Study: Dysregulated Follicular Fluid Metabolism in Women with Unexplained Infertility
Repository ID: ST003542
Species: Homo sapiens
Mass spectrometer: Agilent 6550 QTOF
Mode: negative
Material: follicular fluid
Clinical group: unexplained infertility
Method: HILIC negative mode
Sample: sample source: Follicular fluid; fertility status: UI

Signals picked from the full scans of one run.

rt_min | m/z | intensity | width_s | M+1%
19.20 | 961.015 | 6.0e2 | 72 | -
19.20 | 665.010 | 5.9e2 | 47 | -
19.26 | 729.008 | 7.9e2 | 63 | -
19.26 | 442.136 | 7.4e2 | 136 | -
19.26 | 663.004 | 7.1e2 | 110 | -
19.26 | 649.014 | 6.5e2 | 40 | -
19.26 | 761.010 | 6.4e2 | 28 | -
19.26 | 281.052 | 6.3e2 | 39 | -
19.26 | 383.140 | 6.0e2 | 18 | -
19.26 | 825.002 | 5.6e2 | 14 | -
19.30 | 811.011 | 8.7e2 | 67 | -
19.30 | 683.005 | 7.6e2 | 45 | -
19.30 | 879.019 | 7.1e2 | 62 | -
19.30 | 634.995 | 7.1e2 | 25 | -
19.33 | 542.198 | 1.1e3 | 224 | -
19.33 | 571.003 | 7.9e2 | 56 | -
19.33 | 706.998 | 7.8e2 | 21 | -
19.33 | 793.007 | 7.5e2 | 64 | -
19.33 | 849.005 | 7.3e2 | 24 | -
19.33 | 963.024 | 6.4e2 | 50 | -
19.33 | 689.465 | 6.4e2 | 94 | -
19.33 | 955.021 | 5.8e2 | 32 | -
19.33 | 681.014 | 5.6e2 | 38 | -
19.39 | 130.992 | 6.8e2 | 52 | -
19.39 | 937.024 | 6.6e2 | 58 | -
19.39 | 987.030 | 6.5e2 | 58 | -
19.39 | 481.127 | 6.2e2 | 78 | -
19.39 | 965.026 | 6.2e2 | 54 | -
19.39 | 943.023 | 5.8e2 | 58 | -
19.39 | 999.021 | 5.6e2 | 49 | -
19.39 | 496.996 | 5.3e2 | 25 | -
19.39 | 601.239 | 5.1e2 | 28 | -
19.45 | 769.006 | 8.8e2 | 55 | -
19.45 | 593.003 | 8.5e2 | 34 | -
19.45 | 690.993 | 8.4e2 | 39 | -
19.45 | 669.009 | 8.3e2 | 99 | -
19.45 | 415.142 | 7.9e2 | 137 | -
19.45 | 772.996 | 7.2e2 | 22 | -
19.45 | 631.003 | 6.8e2 | 18 | -
19.45 | 927.029 | 6.8e2 | 43 | -
19.45 | 850.655 | 5.5e2 | 17 | -
19.45 | 969.025 | 5.3e2 | 16 | -
19.51 | 251.032 | 1.6e3 | 217 | -
19.51 | 443.163 | 1.0e3 | 72 | -
19.51 | 801.015 | 8.6e2 | 59 | -
19.51 | 501.170 | 7.1e2 | 112 | -
19.51 | 875.006 | 7.1e2 | 28 | -
19.51 | 543.000 | 6.6e2 | 47 | -
19.51 | 637.066 | 5.7e2 | 85 | -
19.51 | 633.007 | 5.6e2 | 28 | -
19.56 | 617.057 | 9.5e2 | 19 | -
19.56 | 119.015 | 9.2e2 | 136 | -
19.56 | 775.003 | 9.0e2 | 74 | -
19.56 | 735.448 | 8.6e2 | 178 | -
19.56 | 785.010 | 7.8e2 | 114 | -
19.56 | 374.083 | 7.8e2 | 60 | -
19.56 | 403.122 | 7.5e2 | 28 | -
19.56 | 833.011 | 7.5e2 | 149 | -
19.56 | 542.993 | 6.3e2 | 53 | -
19.56 | 234.987 | 6.3e2 | 21 | -
19.56 | 759.013 | 6.3e2 | 22 | -
19.56 | 805.011 | 5.6e2 | 20 | -
19.56 | 535.334 | 5.4e2 | 21 | -
19.56 | 440.276 | 5.2e2 | 23 | -
19.62 | 419.120 | 8.2e2 | 140 | -
19.62 | 372.129 | 8.2e2 | 55 | -
19.62 | 743.003 | 7.8e2 | 76 | -
19.62 | 672.999 | 7.6e2 | 92 | -
19.62 | 608.992 | 7.2e2 | 41 | -
19.62 | 869.015 | 7.1e2 | 47 | -
19.62 | 837.018 | 7.1e2 | 49 | -
19.62 | 391.092 | 6.8e2 | 37 | -
19.62 | 905.021 | 6.5e2 | 35 | -
19.62 | 548.990 | 6.2e2 | 44 | -
19.62 | 173.042 | 6.1e2 | 42 | -
19.62 | 989.021 | 5.8e2 | 55 | -
19.62 | 428.156 | 5.7e2 | 39 | -
19.68 | 443.166 | 1.3e3 | 161 | -
19.68 | 603.005 | 8.2e2 | 38 | -
19.68 | 883.015 | 8.2e2 | 94 | -
19.68 | 495.297 | 7.6e2 | 160 | -
19.68 | 941.027 | 7.2e2 | 34 | -
19.68 | 821.620 | 7.1e2 | 108 | -
19.68 | 983.013 | 7.0e2 | 49 | -
19.68 | 377.084 | 6.9e2 | 33 | -
19.68 | 841.023 | 6.9e2 | 21 | -
19.68 | 506.998 | 6.8e2 | 37 | -
19.68 | 694.991 | 6.2e2 | 28 | -
19.68 | 557.008 | 5.9e2 | 31 | -
19.68 | 997.013 | 5.4e2 | 28 | -
19.68 | 552.994 | 5.3e2 | 31 | -
19.74 | 607.003 | 8.2e2 | 88 | -
19.74 | 889.017 | 7.9e2 | 89 | -
19.74 | 390.308 | 7.3e2 | 97 | -
19.74 | 751.015 | 7.2e2 | 38 | -
19.74 | 600.997 | 6.9e2 | 45 | -
19.74 | 887.028 | 6.6e2 | 24 | -
19.74 | 375.097 | 6.5e2 | 75 | -
19.74 | 555.002 | 6.3e2 | 94 | -
19.74 | 975.024 | 6.0e2 | 24 | -
19.80 | 327.193 | 1.3e3 | 57 | -
19.80 | 646.236 | 1.1e3 | 196 | -
19.80 | 318.090 | 8.3e2 | 120 | -
19.80 | 745.011 | 7.0e2 | 65 | -
19.85 | 709.002 | 9.2e2 | 27 | -
19.85 | 590.993 | 7.8e2 | 113 | -
19.85 | 556.212 | 6.6e2 | 92 | -
19.85 | 676.995 | 6.4e2 | 17 | -
19.85 | 569.007 | 6.3e2 | 41 | -
19.91 | 606.995 | 8.9e2 | 41 | -
19.91 | 688.997 | 7.6e2 | 31 | -
19.91 | 733.003 | 7.4e2 | 17 | -
19.91 | 651.007 | 6.5e2 | 35 | -
19.91 | 823.020 | 5.9e2 | 37 | -
19.96 | 289.064 | 1.2e3 | 356 | -
19.96 | 439.277 | 1.0e3 | 162 | -
19.96 | 499.357 | 9.3e2 | 132 | -
19.96 | 561.005 | 7.6e2 | 27 | -
19.96 | 442.096 | 7.4e2 | 86 | -
19.96 | 125.944 | 6.3e2 | 24 | -
20.02 | 418.071 | 1.4e3 | 100 | -
20.02 | 528.217 | 8.7e2 | 77 | -
20.02 | 461.160 | 7.8e2 | 34 | -
20.02 | 457.310 | 5.9e2 | 61 | -
20.02 | 218.962 | 5.8e2 | 17 | -
20.02 | 414.984 | 4.6e2 | 17 | -
20.08 | 290.061 | 1.3e3 | 205 | -
20.08 | 877.023 | 6.9e2 | 78 | -
20.08 | 612.997 | 6.6e2 | 69 | -
20.08 | 929.025 | 6.2e2 | 51 | -
20.08 | 446.991 | 5.2e2 | 68 | -
20.13 | 575.002 | 8.5e2 | 120 | -
20.13 | 733.014 | 8.4e2 | 17 | -
20.13 | 645.007 | 6.8e2 | 27 | -
20.13 | 909.030 | 6.5e2 | 30 | -
20.19 | 377.252 | 5.7e2 | 27 | -
20.25 | 438.275 | 1.2e3 | 203 | -
20.25 | 514.202 | 9.5e2 | 51 | -
20.25 | 277.048 | 8.4e2 | 24 | -
20.25 | 217.023 | 8.0e2 | 123 | -
20.25 | 513.172 | 7.1e2 | 23 | -
20.30 | 867.017 | 9.5e2 | 27 | -
20.34 | 330.082 | 1.3e3 | 117 | -
20.34 | 283.259 | 1.0e3 | 152 | -
20.40 | 182.985 | 1.0e3 | 125 | -
20.40 | 810.992 | 9.1e2 | 21 | -
20.40 | 680.999 | 8.5e2 | 15 | -
20.44 | 372.104 | 1.0e3 | 81 | -
20.44 | 792.999 | 9.8e2 | 59 | -
20.44 | 365.044 | 8.5e2 | 135 | -
20.49 | 684.999 | 1.5e3 | 47 | -
20.49 | 642.999 | 1.2e3 | 85 | -
20.49 | 795.007 | 1.1e3 | 49 | 68
20.49 | 889.009 | 1.1e3 | 26 | -
20.49 | 428.121 | 9.7e2 | 172 | -
20.49 | 938.021 | 7.1e2 | 17 | -
20.53 | 406.975 | 1.6e3 | 30 | -
20.53 | 628.994 | 1.4e3 | 83 | -
20.53 | 727.005 | 1.3e3 | 82 | -
20.53 | 767.005 | 1.3e3 | 146 | -
20.53 | 608.995 | 1.2e3 | 58 | -
20.53 | 660.996 | 1.2e3 | 94 | -
20.53 | 646.994 | 1.2e3 | 64 | -
20.53 | 480.983 | 1.2e3 | 23 | -
20.53 | 935.010 | 1.1e3 | 20 | -
20.53 | 759.006 | 1.1e3 | 11 | -
20.53 | 874.011 | 9.8e2 | 23 | -
20.53 | 343.068 | 9.6e2 | 182 | -
20.53 | 433.163 | 7.8e2 | 61 | -
20.60 | 502.989 | 1.7e3 | 39 | -
20.60 | 596.993 | 1.5e3 | 59 | -
20.60 | 450.981 | 1.5e3 | 37 | -
20.60 | 711.001 | 1.4e3 | 111 | -
20.60 | 735.007 | 1.4e3 | 158 | -
20.60 | 444.990 | 1.4e3 | 42 | -
20.60 | 692.998 | 1.4e3 | 50 | -
20.60 | 823.009 | 1.4e3 | 78 | -
20.60 | 422.985 | 1.4e3 | 42 | -
20.60 | 605.002 | 1.3e3 | 63 | -
20.60 | 775.007 | 1.3e3 | 60 | 75
20.60 | 819.013 | 1.3e3 | 123 | -
20.60 | 691.002 | 1.3e3 | 89 | -
20.60 | 528.996 | 1.3e3 | 116 | -
20.60 | 678.998 | 1.3e3 | 93 | -
20.60 | 681.006 | 1.3e3 | 36 | -
20.60 | 753.005 | 1.3e3 | 116 | -
20.60 | 763.009 | 1.3e3 | 88 | -
20.60 | 614.987 | 1.2e3 | 23 | -
20.60 | 649.003 | 1.2e3 | 60 | -
20.60 | 542.999 | 1.2e3 | 30 | -
20.60 | 500.975 | 1.2e3 | 14 | -
20.60 | 504.990 | 1.2e3 | 73 | -
20.60 | 677.002 | 1.2e3 | 61 | -
20.60 | 743.002 | 1.2e3 | 95 | -
20.60 | 653.000 | 1.2e3 | 85 | -
20.60 | 574.994 | 1.2e3 | 32 | -
20.60 | 488.980 | 1.1e3 | 19 | -
20.60 | 723.004 | 1.1e3 | 57 | -
20.60 | 522.988 | 1.1e3 | 54 | -
20.60 | 440.978 | 1.0e3 | 25 | -
20.60 | 632.992 | 9.4e2 | 29 | -
20.60 | 215.027 | 9.2e2 | 64 | -
20.60 | 836.018 | 8.0e2 | 25 | -
20.64 | 546.994 | 1.7e3 | 44 | -
20.64 | 432.987 | 1.7e3 | 42 | -
20.64 | 330.978 | 1.6e3 | 23 | -
20.64 | 514.989 | 1.5e3 | 44 | -
20.64 | 566.996 | 1.4e3 | 55 | -
20.64 | 729.000 | 1.3e3 | 32 | -
20.64 | 641.003 | 1.3e3 | 29 | -
20.64 | 564.990 | 1.3e3 | 61 | -
20.64 | 731.011 | 1.3e3 | 92 | 68
20.64 | 771.006 | 1.3e3 | 78 | -
20.64 | 616.999 | 1.3e3 | 40 | -
20.64 | 622.998 | 1.3e3 | 99 | -
20.64 | 126.028 | 1.3e3 | 111 | -
20.64 | 356.979 | 1.3e3 | 34 | -
20.64 | 761.007 | 1.2e3 | 166 | -
20.64 | 570.997 | 1.2e3 | 56 | -
20.64 | 638.999 | 1.2e3 | 137 | -
20.64 | 544.995 | 1.2e3 | 43 | -
20.64 | 749.005 | 1.2e3 | 68 | -
20.64 | 849.014 | 1.2e3 | 105 | -
20.64 | 548.996 | 1.2e3 | 57 | -
20.64 | 787.006 | 1.2e3 | 102 | -
20.64 | 562.993 | 1.2e3 | 34 | -
20.64 | 430.988 | 1.2e3 | 28 | -
20.64 | 454.992 | 1.2e3 | 29 | -
20.64 | 644.995 | 1.2e3 | 32 | -
20.64 | 931.015 | 1.2e3 | 80 | -
20.64 | 604.993 | 1.2e3 | 29 | -
20.64 | 602.997 | 1.2e3 | 111 | -
20.64 | 526.997 | 1.2e3 | 53 | -
20.64 | 867.004 | 1.2e3 | 36 | -
20.64 | 588.997 | 1.1e3 | 89 | -
20.64 | 769.008 | 1.1e3 | 95 | -
20.64 | 552.989 | 1.1e3 | 20 | -
20.64 | 554.994 | 1.1e3 | 37 | -
20.64 | 494.993 | 1.1e3 | 47 | -
20.64 | 558.998 | 1.1e3 | 57 | -
20.64 | 394.990 | 1.0e3 | 16 | -
20.64 | 498.990 | 1.0e3 | 47 | -
20.64 | 472.987 | 1.0e3 | 11 | -
20.64 | 236.101 | 1.0e3 | 74 | -
20.64 | 510.994 | 9.6e2 | 34 | -
20.64 | 832.018 | 8.5e2 | 36 | -
20.64 | 752.010 | 8.3e2 | 20 | -
20.68 | 470.986 | 1.7e3 | 37 | -
20.68 | 340.980 | 1.7e3 | 33 | -
20.68 | 438.979 | 1.6e3 | 30 | -
20.68 | 584.995 | 1.5e3 | 44 | -
20.68 | 496.992 | 1.4e3 | 43 | -
20.68 | 705.005 | 1.4e3 | 193 | -
20.68 | 885.016 | 1.3e3 | 104 | -
20.68 | 580.997 | 1.3e3 | 33 | -
20.68 | 576.995 | 1.3e3 | 46 | -
20.68 | 737.007 | 1.3e3 | 148 | -
20.68 | 480.991 | 1.3e3 | 34 | -
20.68 | 658.997 | 1.2e3 | 67 | -
20.68 | 402.987 | 1.2e3 | 18 | -
20.68 | 655.001 | 1.2e3 | 96 | -
20.68 | 701.006 | 1.2e3 | 77 | -
20.68 | 612.991 | 1.2e3 | 25 | -
20.68 | 625.000 | 1.1e3 | 170 | -
20.68 | 740.998 | 1.1e3 | 50 | -
20.68 | 204.986 | 1.1e3 | 18 | -
20.68 | 460.983 | 1.1e3 | 14 | -
20.68 | 532.989 | 1.0e3 | 40 | -
20.68 | 492.988 | 1.0e3 | 43 | -
20.68 | 550.994 | 1.0e3 | 29 | -
20.68 | 426.992 | 9.7e2 | 14 | -
20.68 | 717.497 | 8.6e2 | 35 | -
20.68 | 972.021 | 8.4e2 | 29 | -
20.72 | 484.993 | 1.7e3 | 42 | -
20.72 | 348.989 | 1.6e3 | 53 | -
20.72 | 352.992 | 1.6e3 | 33 | -
20.72 | 372.988 | 1.5e3 | 44 | -
20.72 | 520.987 | 1.5e3 | 47 | -
20.72 | 875.015 | 1.4e3 | 88 | -
20.72 | 683.003 | 1.4e3 | 78 | -
20.72 | 853.014 | 1.4e3 | 92 | -
20.72 | 685.006 | 1.4e3 | 93 | -
20.72 | 837.011 | 1.3e3 | 81 | -
20.72 | 893.017 | 1.3e3 | 53 | -
20.72 | 398.989 | 1.3e3 | 57 | -
20.72 | 540.995 | 1.3e3 | 39 | -
20.72 | 689.004 | 1.2e3 | 55 | -
20.72 | 656.997 | 1.2e3 | 135 | -
20.72 | 524.997 | 1.2e3 | 109 | -
20.72 | 620.998 | 1.2e3 | 140 | -
20.72 | 590.997 | 1.2e3 | 102 | -
20.72 | 598.995 | 1.2e3 | 59 | -
20.72 | 645.004 | 1.2e3 | 65 | -
20.72 | 695.004 | 1.2e3 | 68 | 72
20.72 | 825.009 | 1.2e3 | 126 | -
20.72 | 785.006 | 1.2e3 | 67 | -
20.72 | 640.993 | 1.1e3 | 112 | -
20.72 | 687.005 | 1.1e3 | 173 | -
20.72 | 669.000 | 1.1e3 | 37 | -
20.72 | 651.001 | 1.1e3 | 42 | -
20.72 | 516.992 | 1.1e3 | 31 | -
20.72 | 404.994 | 1.1e3 | 22 | -
20.72 | 478.994 | 1.1e3 | 50 | -
20.72 | 530.999 | 1.1e3 | 30 | -
20.72 | 486.995 | 9.7e2 | 95 | -
20.72 | 476.994 | 9.7e2 | 29 | -
20.72 | 998.033 | 9.5e2 | 43 | -
20.72 | 800.020 | 9.5e2 | 25 | -
20.72 | 890.022 | 9.2e2 | 49 | -
20.72 | 884.023 | 9.1e2 | 49 | -
20.72 | 818.013 | 8.1e2 | 63 | -
20.78 | 434.994 | 1.6e3 | 47 | -
20.78 | 675.005 | 1.4e3 | 149 | -
20.78 | 290.983 | 1.4e3 | 48 | -
20.78 | 462.994 | 1.4e3 | 35 | -
20.78 | 869.011 | 1.3e3 | 31 | 62
20.78 | 643.005 | 1.3e3 | 113 | -
20.78 | 781.008 | 1.3e3 | 130 | -
20.78 | 845.017 | 1.3e3 | 98 | -
20.78 | 843.014 | 1.2e3 | 116 | -
20.78 | 803.009 | 1.2e3 | 115 | -
20.78 | 959.015 | 1.2e3 | 39 | 67
20.78 | 572.997 | 1.2e3 | 35 | -
20.78 | 626.998 | 1.2e3 | 63 | -
20.78 | 713.007 | 1.2e3 | 62 | -
20.78 | 635.000 | 1.1e3 | 110 | -
20.78 | 466.995 | 1.1e3 | 33 | -
20.78 | 366.983 | 1.1e3 | 15 | -
20.78 | 582.987 | 1.0e3 | 28 | -
20.78 | 512.991 | 1.0e3 | 37 | -
20.78 | 568.999 | 1.0e3 | 51 | -
20.78 | 587.002 | 9.4e2 | 103 | -
20.78 | 922.018 | 9.2e2 | 39 | -
20.78 | 802.012 | 9.1e2 | 29 | -
20.78 | 814.022 | 7.7e2 | 44 | -
20.83 | 414.993 | 1.7e3 | 38 | -
20.83 | 300.987 | 1.7e3 | 33 | -
20.83 | 661.002 | 1.5e3 | 70 | -
20.83 | 278.984 | 1.4e3 | 33 | -
20.83 | 699.011 | 1.4e3 | 15 | -
20.83 | 320.993 | 1.4e3 | 92 | -
20.83 | 446.996 | 1.4e3 | 60 | -
20.83 | 891.020 | 1.3e3 | 151 | -
20.83 | 827.013 | 1.3e3 | 68 | 66
20.83 | 509.001 | 1.3e3 | 46 | -
20.83 | 534.993 | 1.3e3 | 34 | -
20.83 | 594.998 | 1.3e3 | 26 | -
20.83 | 607.001 | 1.2e3 | 60 | -
20.83 | 831.011 | 1.2e3 | 132 | -
20.83 | 917.024 | 1.2e3 | 162 | -
20.83 | 556.998 | 1.2e3 | 55 | -
20.83 | 592.997 | 1.1e3 | 63 | -
20.83 | 669.008 | 1.1e3 | 30 | -
20.83 | 490.987 | 1.0e3 | 37 | -
20.83 | 410.988 | 9.6e2 | 23 | -
20.83 | 942.025 | 9.2e2 | 50 | -
20.87 | 889.017 | 1.4e3 | 52 | -
20.87 | 745.007 | 1.4e3 | 75 | -
20.87 | 316.982 | 1.4e3 | 30 | -
20.87 | 329.994 | 1.4e3 | 25 | -
20.87 | 867.014 | 1.3e3 | 32 | -
20.87 | 671.004 | 1.3e3 | 96 | -
20.87 | 841.017 | 1.3e3 | 181 | -
20.87 | 330.990 | 1.2e3 | 25 | -
20.87 | 773.010 | 1.2e3 | 102 | -
20.87 | 416.995 | 1.2e3 | 16 | -
20.87 | 709.014 | 1.2e3 | 128 | -
20.87 | 739.005 | 1.1e3 | 150 | -
20.87 | 218.984 | 1.1e3 | 18 | -
20.87 | 741.005 | 1.1e3 | 68 | -
20.87 | 511.000 | 1.0e3 | 19 | -
20.87 | 902.023 | 1.0e3 | 70 | -
20.87 | 430.994 | 1.0e3 | 21 | -
20.87 | 322.990 | 1.0e3 | 20 | -
20.87 | 820.016 | 9.7e2 | 29 | -
20.87 | 424.088 | 9.4e2 | 18 | -
20.87 | 506.995 | 9.4e2 | 86 | -
20.87 | 962.027 | 9.2e2 | 92 | -
20.87 | 866.023 | 9.0e2 | 21 | -
20.87 | 992.029 | 9.0e2 | 68 | -
20.87 | 816.019 | 8.2e2 | 25 | -
20.90 | 913.018 | 1.5e3 | 76 | 65
20.90 | 797.009 | 1.4e3 | 103 | -
20.90 | 851.014 | 1.4e3 | 141 | -
20.90 | 380.991 | 1.3e3 | 18 | -
20.90 | 835.011 | 1.3e3 | 117 | -
20.90 | 919.019 | 1.3e3 | 138 | 66
20.90 | 813.011 | 1.3e3 | 81 | -
20.90 | 682.935 | 1.3e3 | 11 | -
20.90 | 298.990 | 1.3e3 | 69 | -
20.90 | 855.014 | 1.3e3 | 156 | -
20.90 | 903.021 | 1.3e3 | 144 | -
20.90 | 877.020 | 1.3e3 | 182 | -
20.90 | 805.006 | 1.2e3 | 116 | -
20.90 | 757.006 | 1.2e3 | 180 | -
20.90 | 234.981 | 1.2e3 | 15 | -
20.90 | 971.019 | 1.2e3 | 47 | 79
20.90 | 364.997 | 1.1e3 | 30 | -
20.90 | 392.993 | 1.0e3 | 46 | -
20.90 | 442.994 | 9.9e2 | 37 | -
